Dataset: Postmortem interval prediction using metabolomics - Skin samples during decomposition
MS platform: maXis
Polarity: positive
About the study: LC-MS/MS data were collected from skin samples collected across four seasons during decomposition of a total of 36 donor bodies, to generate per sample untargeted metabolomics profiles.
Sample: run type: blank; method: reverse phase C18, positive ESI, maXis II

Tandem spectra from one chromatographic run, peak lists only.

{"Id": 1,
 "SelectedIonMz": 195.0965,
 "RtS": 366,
 "productMz": [194.0935,194.1219,195.0668,195.1040,195.1397],
 "rel": [30.76,22.46,17.24,100.00,12.30]}

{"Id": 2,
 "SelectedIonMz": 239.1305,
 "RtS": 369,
 "productMz": [89.0663,105.0298,117.0943,133.0824,149.0619,163.0502,163.0768,164.0789,165.2110],
 "rel": [9.64,7.82,11.09,2.18,12.37,15.82,100.00,16.19,5.09]}

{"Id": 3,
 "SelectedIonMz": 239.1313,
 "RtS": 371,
 "productMz": [95.0817,99.0295,105.0361,106.0302,109.0958,113.0992,117.0887,123.1153,163.0478,163.0761,164.0780,197.0735,203.1016,221.0889],
 "rel": [11.32,12.93,29.69,12.52,13.73,14.75,13.94,8.08,22.83,100.00,20.40,8.08,12.32,8.08]}

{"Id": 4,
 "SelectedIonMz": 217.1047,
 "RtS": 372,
 "productMz": [105.0339,151.0317,157.9899,160.9917,195.0449,201.1134,214.9969,215.0271,217.1082],
 "rel": [35.84,16.48,9.25,9.54,19.08,15.03,9.25,27.73,100.00]}

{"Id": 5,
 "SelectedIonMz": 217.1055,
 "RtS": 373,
 "productMz": [105.0314,128.0818,160.9880,170.1852,197.0044,204.0585,215.0129,217.1066],
 "rel": [89.40,26.51,14.77,19.70,14.77,22.35,24.24,100.00]}

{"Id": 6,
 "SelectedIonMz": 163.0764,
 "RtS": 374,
 "productMz": [105.0296,117.0631],
 "rel": [100.00,46.22]}

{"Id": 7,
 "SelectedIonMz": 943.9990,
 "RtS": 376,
 "productMz": [189.0809,233.0755,242.1110,245.0523,273.1515,305.1554,337.1005,347.2191,361.0009,385.1452,411.2603,446.9541,466.0520,603.0558,613.1009,692.2982,749.1391,944.0003],
 "rel": [17.70,14.33,13.77,20.79,10.68,11.80,12.93,17.70,8.99,12.36,22.75,10.68,12.36,9.83,8.15,20.23,10.11,100.00]}

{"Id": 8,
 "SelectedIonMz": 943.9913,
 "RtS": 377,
 "productMz": [194.1268,273.1822,275.1564,282.9124,310.1586,337.1020,386.2108,399.2373,413.2295,414.9099,421.2625,428.2166,439.0891,473.9335,502.8653,560.8300,765.2479,943.9976],
 "rel": [17.48,25.21,16.27,19.92,19.11,23.17,26.42,17.07,19.92,20.74,17.48,26.01,32.54,17.89,19.52,16.66,17.89,100.00]}

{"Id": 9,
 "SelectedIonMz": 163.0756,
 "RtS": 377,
 "productMz": [105.0328,163.0753],
 "rel": [16.08,100.00]}

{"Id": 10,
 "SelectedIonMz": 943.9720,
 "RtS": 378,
 "productMz": [169.0633,178.0825,187.0943,285.0166,293.0778,303.2039,315.2497,326.9930,336.9896,337.1073,358.1868,395.1520,401.1075,413.0522,628.8072,663.2186,687.8347,845.4463],
 "rel": [100.00,95.44,70.79,75.41,90.81,92.33,80.04,70.79,73.89,100.00,76.93,61.56,87.71,53.86,55.39,60.01,83.08,73.89]}

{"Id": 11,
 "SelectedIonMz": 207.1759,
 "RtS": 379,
 "productMz": [84.9494,105.0358,122.1113,139.0754,143.9856,151.0935,151.1149,152.0740,163.9420,167.0068,191.1796],
 "rel": [29.20,47.53,26.73,23.77,30.20,25.73,100.00,34.16,11.39,20.79,16.83]}

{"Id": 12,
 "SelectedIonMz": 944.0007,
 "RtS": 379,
 "productMz": [107.0501,119.0932,135.0894,183.1006,251.1323,285.0910,323.1468,338.9568,339.1942,365.1042,365.1313,365.1649,393.2245,415.2131,463.2541,518.9465,632.2587,944.0072],
 "rel": [22.16,17.79,13.99,13.12,9.91,9.91,13.71,16.32,12.83,11.08,15.16,11.66,14.87,9.91,10.78,12.83,12.24,100.00]}

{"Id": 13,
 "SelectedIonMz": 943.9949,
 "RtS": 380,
 "productMz": [105.0681,131.0841,189.1278,205.1274,213.1518,233.1359,240.2019,247.0296,273.1704,337.1039,338.0983,368.9808,494.2860,599.2628,624.8325,631.1385,677.9669,943.9996],
 "rel": [15.28,17.52,17.83,24.52,22.61,16.56,15.92,16.56,17.52,13.38,15.60,14.97,19.75,16.25,15.92,14.65,15.92,100.00]}

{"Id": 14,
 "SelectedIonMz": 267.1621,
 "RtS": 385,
 "productMz": [109.1007,111.0847,126.1021,176.0285,179.1160,199.0688,199.9748,261.0707,265.1337,267.1627],
 "rel": [8.07,14.17,11.02,10.24,9.06,7.48,8.47,6.49,7.48,100.00]}

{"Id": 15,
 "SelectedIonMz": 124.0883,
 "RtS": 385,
 "productMz": [107.0584,124.0872],
 "rel": [16.08,100.00]}

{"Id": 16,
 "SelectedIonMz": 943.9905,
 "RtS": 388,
 "productMz": [171.0839,211.1297,221.1403,231.0950,243.1281,248.1646,255.1785,272.1570,275.1404,396.9015,436.8748,439.0420,455.2657,601.0492,628.3533,629.1699,632.2353,943.9801],
 "rel": [14.92,22.09,14.37,14.92,13.81,14.64,18.51,13.81,10.77,14.64,14.64,13.26,16.58,11.33,11.05,12.99,13.81,100.00]}

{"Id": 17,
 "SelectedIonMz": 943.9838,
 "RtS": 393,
 "productMz": [198.8644,227.1670,236.0185,247.1383,272.1695,287.1645,366.1520,437.2554,492.1049,520.0678,633.3870,647.3903,736.8557,859.2609,870.5688,885.2554,924.2341,943.9957],
 "rel": [21.34,13.81,22.60,24.27,16.32,17.99,15.06,16.32,13.81,14.65,15.48,17.58,16.32,20.51,21.34,14.22,39.75,100.00]}

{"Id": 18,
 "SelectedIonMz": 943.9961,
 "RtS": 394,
 "productMz": [204.1290,225.1373,259.0598,261.1671,297.1264,305.1352,331.1523,335.2572,337.0768,338.1040,483.2568,574.3546,582.7692,663.3521,673.0137,748.9822,939.6546,943.9879],
 "rel": [11.78,9.95,11.78,22.78,16.24,17.27,9.16,10.73,24.08,10.21,10.21,9.95,11.25,9.69,11.52,11.25,10.73,100.00]}

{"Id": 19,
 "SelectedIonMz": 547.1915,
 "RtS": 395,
 "productMz": [233.0797,261.1205,335.1933,337.1040,338.1112,339.1074],
 "rel": [19.48,2.24,2.01,100.00,18.01,3.81]}

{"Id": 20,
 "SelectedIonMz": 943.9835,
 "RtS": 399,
 "productMz": [166.1042,177.0902,245.0063,284.0940,291.0174,323.1932,337.1063,365.0865,369.1794,374.1189,457.0890,493.0844,531.2054,590.8275,596.3738,632.9166,837.0137,943.9902],
 "rel": [12.57,9.85,7.97,10.27,6.08,14.05,7.55,7.34,7.13,6.71,10.48,14.67,10.90,6.92,9.01,8.81,7.13,100.00]}

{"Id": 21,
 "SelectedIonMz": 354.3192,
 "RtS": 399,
 "productMz": [99.0549,118.0506,230.1394,233.0724,295.1470,297.2982,331.2964,332.0148,332.2713,334.2735],
 "rel": [43.81,45.45,100.00,27.27,43.81,19.83,91.75,11.57,29.75,14.05]}

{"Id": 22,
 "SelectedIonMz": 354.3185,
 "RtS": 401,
 "productMz": [97.0453,117.0811,164.9073,167.1123,226.2596,313.2862,314.2720,319.0081,329.2885,331.2928,332.3037,352.0721],
 "rel": [38.57,39.21,35.94,28.10,28.76,26.15,42.48,43.14,10.46,100.00,19.60,19.60]}

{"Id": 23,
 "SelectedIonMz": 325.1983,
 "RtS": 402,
 "productMz": [185.0814,185.1373,214.2001,245.1861,265.2392,267.0388,271.2116,277.9250,283.2450,283.2914,289.1610,320.0607,322.8845,323.2476,325.1981],
 "rel": [3.85,3.17,3.85,3.08,8.27,2.40,5.77,5.58,2.21,1.73,3.27,6.63,1.44,3.75,100.00]}

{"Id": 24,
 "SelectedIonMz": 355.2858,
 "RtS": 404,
 "productMz": [101.0442,113.0469,132.0947,177.0944,233.0790,240.0609,285.2562,301.2301,313.2076,313.3077,331.3017,332.2854,335.2526,350.3156,353.1662,353.2301,353.2592,355.2906],
 "rel": [24.08,22.05,30.20,25.32,14.28,33.89,18.37,22.85,19.19,23.67,100.00,29.39,14.28,18.77,17.96,22.85,23.27,76.32]}

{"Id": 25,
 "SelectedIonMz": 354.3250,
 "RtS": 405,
 "productMz": [127.0929,131.0892,181.1633,216.9372,217.0689,217.2373,227.1922,313.3082,329.2043,331.3008,332.3046,336.2580,349.2561],
 "rel": [19.21,25.98,42.38,10.17,18.64,8.47,14.69,24.29,18.64,100.00,33.33,31.08,18.64]}

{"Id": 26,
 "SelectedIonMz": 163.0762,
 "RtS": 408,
 "productMz": [105.0363,105.0935,163.0785],
 "rel": [26.56,1.54,100.00]}

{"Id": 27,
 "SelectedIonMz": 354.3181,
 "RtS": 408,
 "productMz": [169.1962,195.2089,203.1112,211.1819,230.1478,285.0655,313.3014,314.2888,329.2838,331.1865,331.3050,331.8164,331.9200,332.1046,332.1940,332.2940,350.3222,354.3172],
 "rel": [12.29,30.93,19.07,14.40,17.80,17.37,12.71,20.76,15.67,17.80,100.00,6.35,4.66,8.05,7.63,14.40,13.56,75.83]}

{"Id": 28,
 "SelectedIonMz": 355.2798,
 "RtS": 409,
 "productMz": [97.1021,131.0925,132.0833,216.0179,217.0778,222.0350,297.1023,304.1901,313.2983,331.2211,331.2557,331.3112,332.2636,332.3183,350.3146,351.3374,353.0614,353.1974],
 "rel": [7.94,32.07,17.15,13.02,27.94,24.44,13.65,15.24,26.68,9.53,13.34,100.00,12.38,10.80,16.19,18.10,14.29,11.11]}

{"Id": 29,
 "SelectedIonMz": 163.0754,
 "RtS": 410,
 "productMz": [105.0307,163.0750],
 "rel": [41.48,100.00]}

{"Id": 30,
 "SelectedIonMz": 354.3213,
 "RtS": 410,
 "productMz": [85.1015,95.0179,121.0609,147.1025,240.0528,258.9881,265.2392,294.1674,313.0749,313.2541,314.3125,331.2480,331.2857,331.3253,332.2852,349.3191,352.2248,354.3165],
 "rel": [35.13,18.02,30.18,10.36,20.28,17.11,24.78,6.30,13.96,16.66,27.47,11.26,49.56,17.57,6.76,17.57,13.96,100.00]}

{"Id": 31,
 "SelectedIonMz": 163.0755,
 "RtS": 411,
 "productMz": [105.0312,163.0752],
 "rel": [17.65,100.00]}

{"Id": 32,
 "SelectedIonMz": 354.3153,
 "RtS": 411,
 "productMz": [203.0652,222.0060,222.0586,233.0930,247.1482,293.2709,295.9166,313.0396,313.2912,331.2672,331.2872,332.3020,336.2202,337.3845,354.3185],
 "rel": [16.31,23.40,63.13,36.89,40.43,36.18,11.35,38.31,100.00,22.69,26.95,76.61,28.37,13.48,83.69]}

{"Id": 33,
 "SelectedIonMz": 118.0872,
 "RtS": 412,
 "productMz": [118.0858],
 "rel": [100.00]}

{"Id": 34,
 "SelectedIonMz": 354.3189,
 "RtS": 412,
 "productMz": [105.0236,117.0629,131.0988,147.0882,189.1702,198.0926,217.0843,230.1292,277.1798,289.0478,303.1811,313.2905,313.3411,331.3033,332.3009,349.2055,349.3189,354.3208],
 "rel": [18.42,18.42,10.53,14.48,13.68,14.73,15.26,11.32,12.10,10.79,12.63,32.37,14.21,93.70,47.36,19.47,16.58,100.00]}

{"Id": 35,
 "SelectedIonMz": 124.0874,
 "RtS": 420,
 "productMz": [84.3926,115.6628,124.0891],
 "rel": [6.12,11.93,100.00]}

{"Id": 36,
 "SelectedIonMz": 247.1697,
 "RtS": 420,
 "productMz": [124.0863,125.0646,125.0812,166.1041,181.0807,189.0771,206.1187,211.0998,247.1716],
 "rel": [88.04,13.64,23.14,22.73,21.90,5.37,21.90,27.27,100.00]}

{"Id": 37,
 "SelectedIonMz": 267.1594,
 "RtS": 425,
 "productMz": [151.1000,206.1913,206.9931,251.1932,265.2480],
 "rel": [94.55,35.62,100.00,87.66,56.17]}

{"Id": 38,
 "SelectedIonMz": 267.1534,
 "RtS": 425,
 "productMz": [109.1003,229.0835,243.0697,249.1815,251.1609,267.1548],
 "rel": [9.24,12.32,4.74,17.07,6.63,100.00]}

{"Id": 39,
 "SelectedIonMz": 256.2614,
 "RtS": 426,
 "productMz": [88.0650,163.0565,167.0565,189.0493,193.1216,193.1984,193.8071,214.1882,215.1298,217.0836,237.2081,240.1436,256.2589],
 "rel": [16.39,16.39,10.61,14.79,18.65,8.68,4.50,15.43,13.18,13.18,19.93,16.08,100.00]}

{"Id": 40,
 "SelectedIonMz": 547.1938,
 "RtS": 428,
 "productMz": [233.0714,234.0707,263.1191,336.7929,337.0111,337.1040,337.1616,338.1062],
 "rel": [15.31,2.06,2.10,2.06,3.59,100.00,2.68,20.21]}

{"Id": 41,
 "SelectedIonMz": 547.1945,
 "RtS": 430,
 "productMz": [163.9767,233.0341,233.0795,234.0770,337.1044,338.0587,338.1092,339.1101,375.1706],
 "rel": [2.05,2.73,10.42,5.15,100.00,4.89,19.97,2.12,2.58]}

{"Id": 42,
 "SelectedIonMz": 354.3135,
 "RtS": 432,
 "productMz": [79.0229,98.1104,98.8782,99.0592,111.1034,117.0759,131.0902,230.1291,234.0772,237.0593,313.3026,314.1805,331.2581,331.3027,332.2993,334.2684,352.3485,354.3167],
 "rel": [14.77,10.55,11.18,11.40,9.49,12.45,15.19,11.18,11.60,9.92,15.82,14.77,13.50,100.00,41.14,9.70,10.34,97.27]}

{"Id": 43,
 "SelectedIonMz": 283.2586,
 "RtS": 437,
 "productMz": [81.0749,109.1020,121.1008,125.1014,153.1283,165.1208,177.1649,182.1631,185.1443,185.1911,198.1511,208.1665,226.2260,247.2345,253.1600,265.2525,266.1389,266.2500],
 "rel": [30.92,40.01,85.46,29.70,40.61,32.74,41.83,44.87,87.30,26.07,32.12,23.03,33.94,100.00,48.50,97.01,31.52,33.94]}

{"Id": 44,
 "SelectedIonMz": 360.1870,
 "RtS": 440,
 "productMz": [105.0376,110.0635,163.0435,163.0780,163.1191,164.0789,165.0693,188.1230,337.0298,339.0901,341.2581,343.1704,358.2664],
 "rel": [9.78,6.34,8.33,100.00,2.38,30.91,15.72,4.62,4.49,4.49,7.26,7.14,5.94]}

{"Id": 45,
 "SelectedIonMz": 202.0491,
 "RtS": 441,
 "productMz": [156.1704,177.9507,202.0521],
 "rel": [13.15,4.15,100.00]}

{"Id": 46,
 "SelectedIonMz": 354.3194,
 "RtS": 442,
 "productMz": [77.0003,97.0458,125.1183,131.0854,143.0904,147.0827,153.0876,222.0593,224.0598,264.2615,265.2312,296.2453,313.2955,331.2580,331.3066,332.2898,352.6531,354.3173],
 "rel": [33.86,24.19,17.33,18.54,25.81,20.17,14.92,17.74,22.18,22.99,21.78,21.37,25.42,51.22,100.00,39.11,26.22,98.00]}

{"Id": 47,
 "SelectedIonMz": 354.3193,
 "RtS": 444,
 "productMz": [95.0104,147.0865,149.0584,181.0839,230.1404,287.2400,301.2458,302.2608,313.2918,314.3051,315.2989,331.1025,331.2950,332.3110,333.2977,350.3098,351.3150,354.3201],
 "rel": [9.25,6.17,7.20,8.51,7.05,6.90,7.64,9.84,19.97,6.76,7.05,7.05,59.03,25.12,10.13,6.02,8.96,100.00]}

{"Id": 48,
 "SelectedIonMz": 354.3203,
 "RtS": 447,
 "productMz": [95.0190,101.0454,115.0618,121.0591,127.0975,129.0754,135.0850,152.1154,161.0893,230.1486,247.2197,295.2714,313.2854,331.2675,331.3041,332.2710,335.2246,354.3180],
 "rel": [12.41,15.17,11.72,13.33,15.17,11.49,13.33,16.78,10.11,11.04,11.04,18.16,11.27,22.53,69.87,31.03,11.27,100.00]}

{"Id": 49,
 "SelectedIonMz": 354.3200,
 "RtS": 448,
 "productMz": [97.0501,113.0759,117.0697,192.1482,230.1392,245.0828,253.3016,257.1847,271.1964,313.2048,313.2995,317.2093,331.3080,332.2332,332.2969,333.2649,349.2793],
 "rel": [20.64,18.73,16.18,11.74,8.26,15.87,13.02,13.02,10.80,8.26,24.12,7.93,100.00,26.67,28.56,13.02,7.93]}

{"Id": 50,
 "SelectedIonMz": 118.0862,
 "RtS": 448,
 "productMz": [116.6529,117.6881,118.0832,118.3616],
 "rel": [11.16,6.37,100.00,5.18]}

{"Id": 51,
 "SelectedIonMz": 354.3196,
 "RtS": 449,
 "productMz": [79.0231,95.0137,98.1065,111.0646,112.1056,117.0763,131.0824,233.0804,295.2434,295.2692,313.1550,313.2473,313.2864,314.2622,314.2943,331.2482,331.3054,332.3008],
 "rel": [18.52,18.85,29.63,16.84,17.84,18.19,15.83,13.13,10.77,12.46,17.84,16.16,33.68,15.83,11.11,11.78,100.00,47.80]}

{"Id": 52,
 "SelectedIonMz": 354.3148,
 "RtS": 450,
 "productMz": [99.0659,113.0283,113.0746,167.1222,177.1395,219.1718,222.0485,230.1221,233.0800,313.3044,331.1826,331.2944,332.3044,333.3015,334.1402,347.2122,349.3032,354.3192],
 "rel": [12.61,16.31,10.44,9.56,11.30,15.00,9.13,10.44,9.56,9.78,10.22,100.00,24.13,9.56,12.39,12.18,14.78,88.04]}

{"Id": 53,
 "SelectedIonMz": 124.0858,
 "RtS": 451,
 "productMz": [124.0419,124.0603,124.0882],
 "rel": [17.14,23.35,100.00]}

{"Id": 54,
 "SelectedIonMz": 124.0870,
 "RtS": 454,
 "productMz": [105.8733,124.0880],
 "rel": [6.73,100.00]}

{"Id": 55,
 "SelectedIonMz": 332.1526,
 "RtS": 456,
 "productMz": [95.0132,105.0267,149.0614,150.0570,177.1617,197.0179,239.2343,273.0983,293.0339,315.0429,315.1219,315.1944,316.1837,330.3404],
 "rel": [6.04,9.44,100.00,20.25,4.40,5.54,7.55,3.14,5.54,3.90,9.44,3.65,7.29,6.41]}

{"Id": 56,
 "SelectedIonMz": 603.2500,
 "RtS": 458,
 "productMz": [217.0697,233.0952,261.0489,261.1134,262.1182,263.0884,289.1446,315.2712,337.0591,337.0769,337.1121,339.1155,340.0465,365.0721,365.1348,366.1455,367.1409,377.1845],
 "rel": [8.64,11.19,6.27,20.17,21.02,13.22,7.46,5.59,14.92,13.73,31.01,14.40,5.59,19.32,100.00,35.25,8.64,9.32]}

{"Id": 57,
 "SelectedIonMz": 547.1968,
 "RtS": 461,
 "productMz": [167.1887,216.9273,229.0788,233.0770,234.0871,235.0933,285.0286,337.0523,337.1101,338.0650,338.1042,339.1036,341.1041,349.2769,526.0841],
 "rel": [2.80,2.75,2.58,23.24,2.20,2.80,2.31,10.82,100.00,4.83,21.64,3.41,2.75,2.14,2.42]}

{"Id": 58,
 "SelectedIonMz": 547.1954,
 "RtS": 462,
 "productMz": [217.0656,229.0822,233.0766,234.0465,234.0872,295.0864,308.1481,317.2145,337.0039,337.0303,337.1080,338.0043,338.1036,344.9770,365.1467],
 "rel": [2.97,2.13,12.12,2.02,2.36,2.69,3.09,3.20,5.16,10.55,100.00,2.69,17.11,2.13,2.97]}

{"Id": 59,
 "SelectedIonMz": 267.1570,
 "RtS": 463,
 "productMz": [177.1136,221.1652,231.0502,251.1653,251.2048],
 "rel": [87.28,100.00,100.00,72.76,47.28]}

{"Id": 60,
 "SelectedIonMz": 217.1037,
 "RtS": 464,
 "productMz": [111.0443,153.9424,166.9537,169.9454,189.1219,217.1049],
 "rel": [21.09,9.04,9.59,3.56,20.00,100.00]}
